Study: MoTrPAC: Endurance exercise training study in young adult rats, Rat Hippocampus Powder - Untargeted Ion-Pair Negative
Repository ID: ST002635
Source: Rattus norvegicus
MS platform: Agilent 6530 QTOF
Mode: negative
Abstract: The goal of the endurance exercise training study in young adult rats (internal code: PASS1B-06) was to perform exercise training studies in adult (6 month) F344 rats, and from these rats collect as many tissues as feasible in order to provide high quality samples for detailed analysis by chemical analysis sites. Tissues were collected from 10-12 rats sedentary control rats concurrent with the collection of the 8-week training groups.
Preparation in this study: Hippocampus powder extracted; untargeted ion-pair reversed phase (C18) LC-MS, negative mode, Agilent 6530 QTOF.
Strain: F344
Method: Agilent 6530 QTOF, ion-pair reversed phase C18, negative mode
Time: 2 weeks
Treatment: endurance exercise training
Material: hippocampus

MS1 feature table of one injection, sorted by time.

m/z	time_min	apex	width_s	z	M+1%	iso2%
930.029	11.37	1.6e3	5	-	-	-
908.047	11.37	1.6e3	9	1	24	-
1106.278	11.37	1.5e3	6	1	56	-
886.064	11.37	1.4e3	7	1	43	-
1193.631	11.37	1.2e3	6	2	74	-
799.083	11.37	1.1e3	4	-	-	-
889.033	11.37	1.1e3	6	-	-	-
940.625	11.37	1.0e3	8	2	69	-
982.023	11.39	2.9e3	12	-	-	-
59.015	11.39	2.7e3	8	-	-	-
1084.296	11.39	1.1e3	7	1	63	-
131.945	11.40	1.1e3	18	-	-	-
852.084	11.47	1.9e3	8	-	-	-
937.060	11.47	1.8e3	7	1	38	-
1022.036	11.47	1.5e3	6	-	-	-
830.100	11.49	4.5e3	7	1	41	-
915.076	11.49	1.2e3	6	-	-	-
913.914	11.50	1.1e3	6	2	70	-
99.926	11.50	1.0e3	25	-	-	-
339.301	11.52	1.2e3	10	-	-	-
402.297	11.54	2.0e3	8	-	-	-
231.944	11.54	1.7e3	30	-	-	-
910.149	11.54	1.6e3	6	1	27	-
797.105	11.54	1.2e3	7	-	-	-
527.970	11.54	1.0e3	18	-	-	-
366.266	11.55	4.0e3	7	1	30	-
399.323	11.55	2.7e3	10	1	29	-
372.214	11.57	3.4e3	8	-	-	-
675.244	11.57	1.1e3	4	-	-	-
612.249	11.59	2.6e3	5	1	34	-
477.183	11.67	2.6e3	7	1	23	-
168.990	11.68	2.7e3	7	-	-	-
112.986	11.68	2.0e3	9	-	-	-
825.296	11.73	1.0e3	6	-	-	-
259.002	11.75	1.2e3	17	-	-	-
1166.696	11.82	1.7e3	29	-	-	-
868.068	11.85	1.1e3	7	-	-	-
485.335	11.87	1.2e3	11	-	-	-
339.302	11.90	4.0e3	8	1	30	-
59.014	11.93	3.1e3	13	-	-	-
316.921	11.93	1.8e3	54	-	-	-
180.989	11.93	1.7e3	8	-	-	-
509.190	11.95	1.4e3	8	-	-	-
141.017	11.95	1.1e3	4	-	-	-
395.149	11.95	1.0e3	7	-	-	-
244.986	11.97	2.8e3	10	-	-	-
911.764	12.00	1.9e3	34	-	-	-
276.992	12.00	1.2e3	6	-	-	-
868.063	12.00	1.1e3	22	-	-	-
1081.718	12.02	1.8e3	34	-	-	-
996.742	12.03	1.7e3	30	-	-	-
571.854	12.05	2.0e3	32	-	-	-
953.039	12.08	1.1e3	19	-	-	-
656.832	12.10	1.8e3	36	-	-	-
741.809	12.12	2.0e3	33	-	-	-
119.037	12.12	1.4e3	6	-	-	-
1065.994	12.12	1.3e3	5	-	-	-
346.296	12.12	1.0e3	11	-	-	-
432.272	12.13	3.6e3	7	1	27	-
1062.017	12.13	2.2e3	5	-	-	-
357.311	12.13	1.5e3	8	-	-	-
965.997	12.13	1.1e3	6	-	-	-
1141.342	12.15	2.6e3	7	1	75	35
826.787	12.15	1.8e3	39	-	-	-
1163.323	12.15	1.8e3	6	1	67	36
808.598	12.15	1.4e3	16	-	-	-
115.921	12.18	1.7e3	5	-	-	-
472.004	12.20	1.6e3	12	-	-	-
554.006	12.20	1.3e3	7	-	-	-
387.027	12.22	1.7e3	10	-	-	-
551.032	12.22	1.5e3	8	-	-	-
627.019	12.23	1.9e3	13	-	-	-
217.003	12.23	1.6e3	20	-	-	-
669.008	12.23	1.6e3	12	-	-	-
629.995	12.23	1.4e3	10	-	-	-
709.023	12.23	1.1e3	14	-	-	-
389.241	12.25	1.5e3	8	-	-	-
587.006	12.25	1.3e3	18	-	-	-
671.981	12.25	1.1e3	14	-	-	-
383.291	12.25	1.1e3	7	-	-	-
381.009	12.27	2.1e3	12	-	-	-
545.016	12.27	2.0e3	13	1	24	-
465.988	12.27	1.9e3	11	-	-	-
422.997	12.27	1.6e3	14	-	-	-
430.328	12.27	1.4e3	12	-	-	-
583.962	12.27	1.4e3	7	-	-	-
662.992	12.27	1.2e3	10	-	-	-
501.958	12.27	1.1e3	7	-	-	-
463.012	12.28	3.4e3	13	-	-	-
505.002	12.28	1.9e3	14	-	-	-
538.999	12.28	1.8e3	8	-	-	-
456.996	12.28	1.5e3	8	-	-	-
507.978	12.28	1.5e3	6	-	-	-
430.331	12.28	1.1e3	12	-	-	-
957.970	12.28	1.0e3	7	-	-	-
383.983	12.28	1.0e3	9	-	-	-
498.985	12.30	1.6e3	9	-	-	-
589.978	12.30	1.4e3	21	-	-	-
374.993	12.30	1.3e3	9	-	-	-
713.965	12.30	1.1e3	9	1	67	-
580.989	12.32	1.5e3	10	-	-	-
621.005	12.32	1.5e3	13	-	-	-
276.991	12.32	1.2e3	13	-	-	-
395.882	12.32	1.1e3	17	-	-	-
243.898	12.32	1.1e3	10	-	-	-
547.991	12.33	1.5e3	13	-	-	-
299.007	12.33	1.3e3	13	-	-	-
425.972	12.33	1.1e3	20	-	-	-
310.904	12.35	1.1e3	22	-	-	-
225.927	12.37	2.5e3	29	-	-	-
940.000	12.37	1.1e3	6	-	-	-
316.923	12.43	1.4e3	10	-	-	-
414.261	12.47	2.4e3	8	-	-	-
1009.105	12.48	1.1e3	7	-	-	-
593.016	12.53	1.0e3	12	-	-	-
294.983	12.57	1.8e3	6	-	-	-
879.389	12.57	1.3e3	6	2	80	-
511.020	12.57	1.2e3	14	-	-	-
63.993	12.58	1.1e3	6	-	-	-
627.031	12.60	1.0e3	4	-	-	-
735.792	12.62	1.0e3	22	-	-	-
1075.700	12.67	1.1e3	28	-	-	-
484.376	12.68	9.9e2	8	-	-	-
633.033	12.73	1.0e3	18	-	-	-
675.031	12.75	1.1e3	11	-	-	-
390.000	12.78	1.2e3	55	-	-	-
767.047	12.78	1.2e3	10	-	-	-
587.015	12.78	1.2e3	7	-	-	-
561.025	12.82	1.1e3	16	-	-	-
715.037	12.82	1.1e3	7	-	-	-
392.975	12.82	1.0e3	10	-	-	-
583.025	12.83	1.1e3	7	-	-	-
697.030	12.83	1.1e3	14	-	-	-
326.990	12.83	1.1e3	9	-	-	-
669.033	12.85	1.6e3	11	-	-	-
659.032	12.85	1.3e3	7	-	-	-
571.039	12.85	1.2e3	15	-	-	-
671.035	12.85	1.1e3	7	-	-	-
783.055	12.85	1.0e3	11	-	-	-
549.025	12.85	1.0e3	14	-	-	-
655.040	12.85	1.0e3	21	-	-	-
425.339	12.87	1.3e3	9	-	-	-
474.234	12.87	1.2e3	5	-	-	-
663.033	12.87	1.1e3	7	-	-	-
623.029	12.87	1.0e3	30	-	-	-
757.033	12.88	1.3e3	6	-	-	-
593.021	12.88	1.1e3	13	-	-	-
631.028	12.88	1.1e3	15	-	-	-
725.044	12.88	1.1e3	5	-	-	-
719.039	12.88	1.0e3	12	-	-	-
749.051	12.88	1.0e3	17	-	-	-
597.026	12.88	1.0e3	14	-	-	-
677.031	12.90	1.6e3	10	-	-	-
691.033	12.90	1.5e3	6	-	-	-
607.027	12.90	1.3e3	13	-	-	-
699.033	12.90	1.3e3	12	-	-	-
727.025	12.90	1.2e3	7	-	-	-
591.042	12.90	1.2e3	14	-	-	-
469.030	12.92	2.1e3	24	-	-	-
713.034	12.92	1.3e3	8	-	-	-
627.031	12.92	1.2e3	17	-	-	-
845.039	12.92	1.1e3	5	-	-	-
709.025	12.93	1.4e3	11	-	-	-
747.052	12.93	1.4e3	13	-	-	-
797.034	12.93	1.0e3	15	-	-	-
905.746	12.95	1.2e3	38	-	-	-
657.028	12.95	1.2e3	7	-	-	-
735.031	12.95	1.1e3	9	-	-	-
805.047	12.97	1.3e3	11	-	-	-
685.032	12.97	1.3e3	18	-	-	-
737.034	12.97	1.2e3	14	-	-	-
769.063	12.97	1.2e3	9	-	-	-
629.040	12.97	1.1e3	6	-	-	-
663.038	12.97	1.1e3	7	-	-	-
775.020	12.97	1.0e3	7	-	-	-
829.037	12.98	1.3e3	10	-	-	-
601.030	12.98	1.1e3	12	-	-	-
863.039	12.98	9.9e2	15	-	-	-
773.033	13.00	1.2e3	13	-	-	-
795.039	13.00	1.1e3	10	-	-	-
558.328	13.02	2.5e3	8	1	36	-
132.924	13.02	1.7e3	18	-	-	-
577.037	13.02	1.3e3	12	-	-	-
587.024	13.02	1.1e3	8	-	-	-
555.354	13.02	1.1e3	8	-	-	-
639.034	13.02	1.0e3	10	-	-	-
847.056	13.02	1.0e3	8	-	-	-
739.030	13.03	1.5e3	12	-	-	-
709.038	13.03	1.4e3	12	-	-	-
597.039	13.03	1.2e3	7	-	-	-
428.275	13.03	1.2e3	6	-	-	-
653.036	13.05	1.4e3	9	-	-	-
801.029	13.05	1.2e3	15	-	-	-
667.027	13.05	1.1e3	6	-	-	-
759.045	13.07	1.8e3	5	-	-	-
785.045	13.07	1.3e3	16	-	-	-
765.044	13.07	1.2e3	9	-	-	-
743.028	13.07	1.2e3	9	-	-	-
827.022	13.07	1.2e3	11	-	-	-
915.052	13.07	1.1e3	5	-	-	-
609.031	13.07	1.0e3	5	-	-	-
627.035	13.08	1.7e3	6	-	-	-
795.052	13.08	1.4e3	7	-	-	-
621.035	13.08	1.3e3	22	-	-	-
561.033	13.08	1.3e3	13	-	-	-
642.038	13.08	1.2e3	17	-	-	-
887.034	13.08	1.1e3	11	-	-	-
594.023	13.08	1.0e3	18	-	-	-
401.337	13.10	1.5e3	6	-	-	-
633.045	13.10	1.2e3	11	-	-	-
645.029	13.12	1.9e3	18	-	-	-
649.030	13.12	1.8e3	33	-	-	-
641.036	13.12	1.7e3	28	-	-	-
583.026	13.12	1.4e3	7	-	-	-
599.020	13.12	1.3e3	9	-	-	-
469.024	13.13	1.7e3	4	-	-	-
251.095	13.13	1.7e3	5	-	-	-
595.034	13.13	1.5e3	31	-	-	-
911.041	13.13	1.1e3	8	-	-	-
143.991	13.13	1.0e3	24	-	-	-
655.034	13.15	2.0e3	14	-	-	-
607.036	13.15	1.6e3	12	-	-	-
833.039	13.15	1.5e3	14	-	-	-
677.025	13.15	1.5e3	14	-	-	-
857.053	13.15	1.3e3	11	-	-	-
913.050	13.15	1.2e3	6	-	-	-
891.033	13.15	1.2e3	8	-	-	-
529.029	13.15	1.0e3	10	-	-	-
356.171	13.17	3.5e3	7	-	-	-
375.180	13.17	2.0e3	6	-	-	-
460.155	13.17	1.2e3	6	-	-	-
947.036	13.17	1.1e3	8	-	-	-
919.051	13.17	1.1e3	16	-	-	-
555.022	13.17	1.1e3	12	-	-	-
704.048	13.17	1.1e3	10	-	-	-
293.176	13.18	3.2e3	7	-	-	-
378.153	13.18	3.1e3	6	-	-	-
633.034	13.18	1.8e3	20	-	-	-
651.029	13.18	1.4e3	18	-	-	-
457.181	13.18	1.4e3	5	-	-	-
717.041	13.18	1.3e3	12	-	-	-
537.026	13.18	1.3e3	9	-	-	-
855.039	13.18	1.3e3	25	-	-	-
666.047	13.18	1.3e3	4	-	-	-
635.029	13.18	1.2e3	10	-	-	-
955.045	13.18	1.1e3	12	-	-	-
695.029	13.20	2.0e3	22	-	-	-
769.039	13.20	2.0e3	12	-	-	-
607.030	13.20	1.7e3	11	-	-	-
653.042	13.20	1.6e3	10	-	-	-
609.037	13.20	1.4e3	11	-	-	-
656.054	13.20	1.2e3	5	-	-	-
698.039	13.20	1.0e3	11	-	-	-
737.034	13.22	1.8e3	11	-	-	-
629.030	13.22	1.8e3	12	-	-	-
601.027	13.22	1.6e3	13	-	-	-
699.041	13.22	1.6e3	9	-	-	-
657.041	13.23	1.9e3	24	-	-	-
877.054	13.23	1.7e3	20	-	-	-
713.025	13.23	1.6e3	7	-	-	-
733.050	13.23	1.6e3	8	-	-	-
569.024	13.23	1.5e3	13	-	-	-
738.052	13.23	1.4e3	7	-	-	-
939.046	13.23	1.4e3	6	-	-	-
893.046	13.23	1.3e3	14	-	-	-
921.057	13.23	1.2e3	14	-	-	-
849.032	13.23	1.2e3	10	-	-	-
923.048	13.23	1.1e3	21	-	-	-
690.048	13.23	1.1e3	9	-	-	-
927.054	13.23	1.1e3	15	-	-	-
721.041	13.25	2.2e3	22	-	-	-
719.048	13.25	2.0e3	9	-	-	-
843.039	13.25	1.4e3	9	-	-	-
803.038	13.26	2.0e3	20	-	-	-
877.042	13.26	1.5e3	26	-	-	-
511.019	13.26	1.4e3	24	-	-	-
575.028	13.26	1.4e3	8	-	-	-
591.026	13.26	1.3e3	8	-	-	-
563.026	13.26	1.2e3	19	-	-	-
652.042	13.26	1.1e3	9	-	-	-
650.030	13.26	1.1e3	8	-	-	-
750.042	13.26	1.1e3	11	-	-	-
943.054	13.26	1.0e3	11	-	-	-
665.039	13.28	2.4e3	13	-	-	-
683.042	13.28	2.2e3	19	-	-	-
675.040	13.28	2.2e3	15	-	-	-
231.943	13.28	2.1e3	29	-	-	-
785.039	13.28	1.8e3	15	1	63	-
855.048	13.28	1.7e3	8	-	-	-
583.029	13.28	1.6e3	37	-	-	-
647.040	13.28	1.5e3	8	-	-	-
561.024	13.28	1.3e3	19	-	-	-
798.057	13.28	1.3e3	10	-	-	-
706.043	13.28	1.1e3	9	-	-	-
831.043	13.30	1.8e3	15	-	-	-
641.043	13.30	1.5e3	10	-	-	-
599.025	13.30	1.5e3	6	-	-	-
690.031	13.30	1.2e3	12	-	-	-
889.053	13.31	1.5e3	33	-	-	-
666.033	13.31	1.3e3	9	-	-	-
913.052	13.31	1.3e3	10	-	-	-
589.033	13.31	1.2e3	27	-	-	-
636.018	13.31	1.1e3	12	-	-	-
537.019	13.31	1.0e3	7	-	-	-
769.038	13.33	2.5e3	4	-	-	-
783.040	13.33	2.4e3	9	-	-	-
819.044	13.33	2.3e3	19	-	-	-
955.973	13.33	2.1e3	100	-	-	-
875.047	13.33	1.8e3	13	1	39	-
881.045	13.33	1.8e3	24	-	-	-
617.022	13.33	1.7e3	24	-	-	-
577.026	13.33	1.4e3	28	-	-	-
925.049	13.33	1.2e3	16	-	-	-
740.039	13.33	1.1e3	20	-	-	-
633.038	13.35	2.1e3	8	-	-	-
823.040	13.35	2.0e3	19	-	-	-
767.041	13.35	2.0e3	20	1	73	-
673.041	13.35	2.0e3	37	-	-	-
613.024	13.35	1.9e3	54	-	-	-
915.055	13.35	1.5e3	16	-	-	-
929.059	13.35	1.5e3	40	-	-	-
885.047	13.35	1.5e3	17	-	-	-
692.047	13.35	1.4e3	17	-	-	-
726.032	13.35	1.4e3	17	-	-	-
766.050	13.35	1.3e3	24	-	-	-
748.042	13.35	1.2e3	15	-	-	-
758.041	13.35	1.2e3	11	-	-	-
571.023	13.35	1.1e3	15	-	-	-
985.028	13.35	1.1e3	8	-	-	-
725.038	13.36	2.5e3	23	-	-	-
887.052	13.36	2.1e3	39	-	-	-
871.052	13.36	2.1e3	14	-	-	-
863.048	13.36	2.0e3	23	-	-	-
837.042	13.36	1.8e3	18	1	71	-
746.036	13.36	1.7e3	11	-	-	-
905.055	13.36	1.4e3	30	-	-	-
951.064	13.36	1.2e3	9	-	-	-
693.035	13.38	2.8e3	46	1	51	-
719.038	13.38	2.4e3	27	-	-	-
837.052	13.38	2.2e3	32	1	57	107
683.036	13.38	2.2e3	4	1	62	-
921.044	13.38	1.4e3	14	-	-	-
605.028	13.38	1.4e3	20	-	-	-
941.061	13.38	1.3e3	20	-	-	-
596.025	13.38	1.2e3	9	-	-	-
935.040	13.38	1.2e3	13	-	-	-
760.033	13.38	1.2e3	10	-	-	-
728.030	13.38	1.2e3	13	-	-	-
884.048	13.38	1.2e3	10	-	-	-
624.032	13.38	1.1e3	6	-	-	-
674.033	13.38	1.1e3	7	-	-	-
463.012	13.38	1.0e3	17	-	-	-
399.322	13.38	1.0e3	18	-	-	-
643.030	13.40	2.6e3	43	-	-	-
747.041	13.40	2.5e3	19	-	-	-
761.047	13.40	2.4e3	5	-	-	-
835.052	13.40	2.2e3	21	-	-	-
587.018	13.40	1.9e3	38	-	-	-
647.031	13.40	1.8e3	6	-	-	-
597.029	13.40	1.7e3	21	-	-	-
555.017	13.40	1.7e3	14	-	-	-
909.050	13.40	1.6e3	26	-	-	-
790.062	13.40	1.5e3	4	-	-	-
907.054	13.40	1.4e3	23	-	-	-
565.020	13.40	1.2e3	14	-	-	-
967.051	13.40	1.2e3	14	-	-	-
823.047	13.41	2.7e3	37	-	-	-
805.045	13.41	2.2e3	20	1	49	-
847.052	13.41	2.1e3	21	-	-	-
601.032	13.41	2.0e3	6	-	-	-
631.025	13.41	1.9e3	38	-	-	-
667.036	13.41	1.8e3	28	-	-	-
812.035	13.41	1.6e3	9	-	-	-
474.978	13.41	1.3e3	13	-	-	-
832.053	13.41	1.2e3	17	-	-	-
662.029	13.41	1.2e3	16	-	-	-
744.028	13.41	1.2e3	8	-	-	-
723.042	13.43	2.8e3	55	-	-	-
721.035	13.43	2.5e3	41	-	-	-
691.041	13.43	2.3e3	20	-	-	-
855.055	13.43	2.3e3	7	-	-	-
763.040	13.43	2.2e3	23	-	-	-
843.051	13.43	2.1e3	18	-	-	-
703.043	13.43	2.1e3	29	-	-	-
605.015	13.43	2.0e3	6	-	-	-
655.032	13.43	1.7e3	7	-	-	-
579.024	13.43	1.5e3	20	-	-	-
696.051	13.43	1.5e3	7	-	-	-
511.016	13.43	1.4e3	31	-	-	-
756.049	13.43	1.4e3	10	-	-	-
537.340	13.43	1.1e3	6	-	-	-
663.030	13.45	2.8e3	29	1	45	-
777.041	13.45	2.8e3	50	-	-	-
683.032	13.45	2.7e3	30	1	50	-
711.038	13.45	2.6e3	50	-	-	-
675.030	13.45	2.6e3	14	-	-	-
801.051	13.45	2.4e3	25	-	-	-
458.237	13.45	2.3e3	6	-	-	-
713.036	13.45	2.2e3	22	-	-	-
635.024	13.45	1.9e3	38	-	-	-
